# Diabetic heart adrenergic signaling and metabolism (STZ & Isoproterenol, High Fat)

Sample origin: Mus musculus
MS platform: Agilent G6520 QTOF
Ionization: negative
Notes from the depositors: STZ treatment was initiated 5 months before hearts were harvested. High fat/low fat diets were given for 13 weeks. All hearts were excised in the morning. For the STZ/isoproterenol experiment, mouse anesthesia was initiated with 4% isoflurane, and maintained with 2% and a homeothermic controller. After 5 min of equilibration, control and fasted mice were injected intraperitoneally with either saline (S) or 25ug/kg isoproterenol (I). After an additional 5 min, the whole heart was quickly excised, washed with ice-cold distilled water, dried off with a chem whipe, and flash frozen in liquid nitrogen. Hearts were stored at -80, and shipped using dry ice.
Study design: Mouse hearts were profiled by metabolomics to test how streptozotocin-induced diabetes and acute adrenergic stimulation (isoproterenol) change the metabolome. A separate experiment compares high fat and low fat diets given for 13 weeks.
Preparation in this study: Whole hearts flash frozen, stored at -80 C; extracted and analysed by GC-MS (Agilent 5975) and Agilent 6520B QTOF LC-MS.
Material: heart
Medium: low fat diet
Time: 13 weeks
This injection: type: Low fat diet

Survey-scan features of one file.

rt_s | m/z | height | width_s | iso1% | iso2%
135 | 695.483 | 1.1e3 | 8 | - | -
135 | 636.196 | 1.0e3 | 10 | - | -
135 | 615.876 | 8.2e2 | 10 | - | -
136 | 711.914 | 2.0e3 | 16 | - | -
136 | 263.031 | 1.3e3 | 15 | - | -
136 | 759.536 | 1.2e3 | 13 | 70 | -
136 | 877.916 | 1.1e3 | 13 | - | -
136 | 710.918 | 1.1e3 | 13 | - | -
136 | 712.554 | 1.0e3 | 13 | - | -
136 | 993.917 | 1.0e3 | 14 | - | -
137 | 755.516 | 2.1e3 | 14 | 59 | 76
137 | 1009.969 | 1.2e3 | 31 | - | -
137 | 1166.222 | 1.1e3 | 15 | - | -
137 | 739.311 | 1.1e3 | 11 | - | -
137 | 735.530 | 1.1e3 | 14 | - | -
137 | 824.953 | 9.1e2 | 12 | - | -
137 | 135.886 | 9.0e2 | 10 | - | -
137 | 517.129 | 8.1e2 | 8 | - | -
138 | 613.877 | 1.2e3 | 13 | - | -
138 | 768.525 | 8.6e2 | 11 | - | -
139 | 841.936 | 3.8e3 | 16 | - | -
139 | 136.883 | 3.0e3 | 11 | - | -
139 | 807.961 | 2.3e3 | 18 | - | -
139 | 711.544 | 2.3e3 | 14 | - | -
139 | 124.000 | 2.3e3 | 15 | - | -
139 | 660.519 | 1.9e3 | 4 | - | -
139 | 1121.981 | 1.7e3 | 20 | - | -
139 | 646.555 | 1.6e3 | 7 | - | -
139 | 323.059 | 1.4e3 | 9 | - | -
139 | 395.082 | 1.4e3 | 13 | - | -
139 | 691.952 | 1.3e3 | 16 | - | -
139 | 717.503 | 1.3e3 | 11 | - | -
139 | 713.546 | 1.2e3 | 18 | - | -
139 | 938.961 | 1.2e3 | 23 | - | -
139 | 665.472 | 8.1e2 | 8 | - | -
140 | 635.185 | 2.6e3 | 15 | - | -
140 | 991.918 | 2.5e3 | 16 | - | -
140 | 1159.953 | 2.1e3 | 17 | - | -
140 | 751.537 | 1.9e3 | 21 | 60 | -
140 | 709.520 | 1.9e3 | 14 | - | -
140 | 688.539 | 1.6e3 | 6 | - | -
140 | 618.527 | 1.1e3 | 5 | - | -
140 | 615.870 | 1.1e3 | 10 | - | -
140 | 745.894 | 9.4e2 | 13 | - | -
140 | 1164.223 | 9.0e2 | 14 | - | -
141 | 321.062 | 3.5e3 | 10 | - | -
141 | 661.477 | 2.6e3 | 4 | 65 | -
141 | 1112.951 | 2.1e3 | 18 | - | -
141 | 637.183 | 1.5e3 | 12 | - | -
141 | 463.182 | 1.2e3 | 9 | - | -
141 | 501.079 | 8.9e2 | 5 | - | -
141 | 1161.952 | 8.2e2 | 14 | - | -
142 | 357.094 | 4.3e3 | 5 | - | -
142 | 93.028 | 4.0e3 | 8 | - | -
142 | 367.227 | 3.8e3 | 5 | - | -
142 | 461.175 | 1.6e3 | 23 | - | -
143 | 592.843 | 4.2e3 | 4 | - | -
143 | 1124.626 | 3.9e3 | 7 | - | -
143 | 516.283 | 3.0e3 | 7 | - | -
143 | 331.250 | 2.6e3 | 6 | - | -
143 | 146.073 | 1.9e3 | 7 | - | -
143 | 205.025 | 1.2e3 | 9 | - | -
144 | 303.218 | 4.5e3 | 6 | 23 | -
144 | 1127.634 | 3.4e3 | 7 | - | -
144 | 1193.640 | 3.0e3 | 4 | 75 | -
144 | 511.201 | 2.3e3 | 6 | - | -
144 | 654.346 | 2.2e3 | 5 | - | -
144 | 305.233 | 2.0e3 | 8 | - | -
144 | 271.088 | 1.7e3 | 8 | - | -
144 | 125.027 | 1.5e3 | 4 | - | -
144 | 1062.552 | 1.5e3 | 5 | - | -
144 | 601.306 | 1.4e3 | 6 | - | -
144 | 289.047 | 1.4e3 | 14 | - | -
144 | 319.119 | 1.3e3 | 4 | - | -
144 | 572.302 | 1.3e3 | 4 | - | -
144 | 579.524 | 1.3e3 | 9 | - | -
144 | 543.302 | 1.2e3 | 6 | - | -
144 | 476.291 | 1.2e3 | 7 | - | -
144 | 145.007 | 1.2e3 | 8 | - | -
144 | 620.577 | 9.6e2 | 9 | - | -
144 | 638.547 | 8.8e2 | 9 | - | -
144 | 850.525 | 8.3e2 | 6 | - | -
145 | 1101.651 | 4.3e3 | 5 | 56 | -
145 | 500.338 | 4.1e3 | 6 | - | -
145 | 1004.566 | 4.1e3 | 6 | 58 | 37
145 | 253.204 | 4.0e3 | 6 | - | -
145 | 295.214 | 3.5e3 | 6 | - | -
145 | 990.548 | 3.5e3 | 6 | 74 | -
145 | 550.292 | 3.4e3 | 6 | - | -
145 | 574.295 | 3.3e3 | 7 | - | -
145 | 1002.549 | 3.2e3 | 5 | - | -
145 | 460.237 | 3.0e3 | 7 | - | -
145 | 632.341 | 2.7e3 | 6 | - | -
145 | 952.535 | 2.6e3 | 7 | 58 | -
145 | 954.548 | 2.3e3 | 7 | 50 | -
145 | 1018.579 | 2.3e3 | 6 | 60 | -
145 | 551.290 | 2.2e3 | 5 | - | -
145 | 612.306 | 2.2e3 | 4 | - | -
145 | 1151.680 | 2.0e3 | 4 | - | -
145 | 490.277 | 1.8e3 | 6 | - | -
145 | 1016.562 | 1.8e3 | 5 | - | -
145 | 227.189 | 1.8e3 | 6 | - | -
145 | 794.539 | 1.8e3 | 15 | - | -
145 | 594.337 | 1.5e3 | 9 | - | -
145 | 485.244 | 1.5e3 | 11 | - | -
145 | 446.181 | 1.4e3 | 5 | - | -
145 | 802.552 | 1.3e3 | 20 | - | -
145 | 1014.549 | 1.2e3 | 4 | - | -
145 | 678.326 | 1.2e3 | 7 | - | -
145 | 968.562 | 1.1e3 | 6 | - | -
145 | 512.230 | 1.1e3 | 4 | - | -
145 | 503.273 | 9.5e2 | 4 | - | -
145 | 862.531 | 8.3e2 | 5 | - | -
146 | 520.319 | 4.3e3 | 7 | - | -
146 | 928.536 | 3.9e3 | 7 | 50 | -
146 | 1103.679 | 3.9e3 | 6 | 65 | -
146 | 224.058 | 3.7e3 | 7 | - | -
146 | 256.223 | 3.6e3 | 10 | - | -
146 | 478.280 | 3.3e3 | 8 | - | -
146 | 570.323 | 3.2e3 | 7 | - | -
146 | 518.301 | 3.1e3 | 7 | - | -
146 | 576.306 | 3.1e3 | 8 | - | -
146 | 838.529 | 2.5e3 | 7 | 45 | -
146 | 817.608 | 2.3e3 | 35 | - | -
146 | 942.554 | 2.2e3 | 7 | 48 | -
146 | 472.308 | 2.0e3 | 5 | - | -
146 | 972.594 | 2.0e3 | 7 | - | -
146 | 267.185 | 1.7e3 | 7 | - | -
146 | 966.547 | 1.6e3 | 6 | - | -
146 | 746.487 | 1.4e3 | 9 | - | -
146 | 451.264 | 1.3e3 | 10 | - | -
146 | 527.290 | 1.2e3 | 7 | - | -
146 | 916.553 | 1.1e3 | 6 | - | -
146 | 78.953 | 1.1e3 | 7 | - | -
146 | 633.352 | 9.6e2 | 6 | - | -
146 | 724.500 | 9.2e2 | 21 | - | -
146 | 202.098 | 8.5e2 | 13 | - | -
146 | 840.515 | 8.5e2 | 15 | - | -
146 | 762.503 | 8.4e2 | 11 | - | -
147 | 479.282 | 4.0e3 | 8 | - | -
147 | 1105.698 | 3.9e3 | 5 | 54 | 31
147 | 496.261 | 3.8e3 | 9 | - | -
147 | 124.994 | 2.8e3 | 8 | - | -
147 | 526.293 | 2.7e3 | 7 | - | -
147 | 407.203 | 2.7e3 | 8 | - | -
147 | 544.299 | 2.6e3 | 11 | - | -
147 | 944.565 | 2.5e3 | 6 | 75 | -
147 | 423.233 | 2.2e3 | 7 | - | -
147 | 970.582 | 1.4e3 | 7 | 66 | -
147 | 466.292 | 1.2e3 | 11 | - | -
147 | 1047.613 | 1.1e3 | 5 | - | -
147 | 902.528 | 1.1e3 | 6 | - | -
147 | 888.531 | 1.1e3 | 6 | - | -
147 | 524.318 | 9.9e2 | 5 | - | -
147 | 914.547 | 9.8e2 | 4 | - | -
147 | 820.577 | 9.7e2 | 8 | - | -
147 | 488.257 | 9.6e2 | 8 | - | -
147 | 135.039 | 8.8e2 | 5 | - | -
148 | 241.070 | 4.4e3 | 10 | - | -
148 | 1081.654 | 3.9e3 | 9 | 53 | 46
148 | 918.552 | 3.8e3 | 6 | 51 | -
148 | 618.318 | 3.7e3 | 6 | 44 | -
148 | 492.290 | 3.7e3 | 8 | 29 | -
148 | 241.169 | 3.3e3 | 6 | - | -
148 | 296.068 | 2.3e3 | 8 | - | -
148 | 974.607 | 2.2e3 | 6 | 70 | -
148 | 332.044 | 2.1e3 | 13 | - | -
148 | 957.565 | 2.0e3 | 7 | - | -
148 | 419.240 | 1.9e3 | 7 | - | -
148 | 636.335 | 1.4e3 | 6 | - | -
148 | 491.223 | 1.4e3 | 8 | - | -
148 | 452.260 | 1.1e3 | 7 | - | -
148 | 449.245 | 1.1e3 | 5 | - | -
148 | 444.274 | 1.0e3 | 8 | - | -
149 | 634.358 | 2.8e3 | 9 | 46 | -
149 | 356.088 | 2.5e3 | 8 | - | -
149 | 243.184 | 2.3e3 | 8 | - | -
149 | 332.042 | 2.0e3 | 11 | - | -
149 | 664.352 | 1.4e3 | 5 | - | -
149 | 239.152 | 1.3e3 | 5 | - | -
150 | 431.200 | 2.9e3 | 8 | 31 | -
150 | 495.205 | 2.6e3 | 6 | - | -
150 | 516.293 | 1.9e3 | 4 | - | -
150 | 493.192 | 1.8e3 | 13 | - | -
150 | 572.321 | 1.8e3 | 7 | - | -
151 | 215.153 | 3.4e3 | 6 | - | -
151 | 467.176 | 2.0e3 | 10 | - | -
151 | 213.133 | 1.5e3 | 4 | - | -
151 | 521.224 | 1.3e3 | 8 | - | -
151 | 581.933 | 9.2e2 | 20 | - | -
151 | 944.909 | 8.2e2 | 11 | - | -
152 | 588.241 | 1.8e3 | 4 | - | -
152 | 880.535 | 1.3e3 | 13 | - | -
152 | 336.311 | 9.6e2 | 7 | - | -
154 | 187.123 | 2.6e3 | 9 | - | -
154 | 172.948 | 2.2e3 | 62 | - | -
154 | 132.993 | 1.1e3 | 8 | - | -
154 | 227.054 | 1.1e3 | 13 | - | -
154 | 894.914 | 8.8e2 | 11 | - | -
154 | 735.430 | 8.2e2 | 12 | - | -
